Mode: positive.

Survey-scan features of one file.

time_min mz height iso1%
13.45 895.422 6.2e1 -
13.45 721.272 5.6e1 -
13.45 703.437 5.0e1 -
13.45 761.479 4.1e1 -
13.45 658.283 1.8e2 -
13.45 691.276 5.8e1 -
13.45 596.399 4.7e1 -
13.45 883.483 4.5e1 -
13.46 672.267 1.3e2 -
13.46 628.427 1.0e2 -
13.47 472.199 5.7e1 -
13.47 245.878 4.9e1 -
13.48 659.445 8.7e1 -
13.48 393.265 5.1e1 -
13.48 383.247 4.3e1 -
13.48 985.423 4.2e1 -
13.49 721.437 7.9e1 -
13.49 649.407 5.1e1 -
13.49 866.469 5.1e1 -
13.49 605.266 4.8e1 -
13.50 753.267 8.6e1 -
13.50 900.516 7.4e1 -
13.50 669.263 5.1e1 -
13.50 675.268 5.1e1 -
13.51 688.266 6.3e1 -
13.51 725.442 5.2e1 -
13.51 877.452 5.1e1 68
13.52 674.279 1.1e2 -
13.52 641.280 1.1e2 -
13.52 829.455 6.2e1 -
13.52 543.378 5.7e1 -
13.52 897.251 5.3e1 -
13.53 177.052 6.5e1 -
13.53 704.441 4.2e1 -
13.54 731.367 1.5e2 -
13.54 687.266 9.8e1 -
13.54 751.332 8.0e1 -
13.54 470.281 7.8e1 -
13.54 283.057 5.3e1 -
13.54 643.249 5.1e1 -
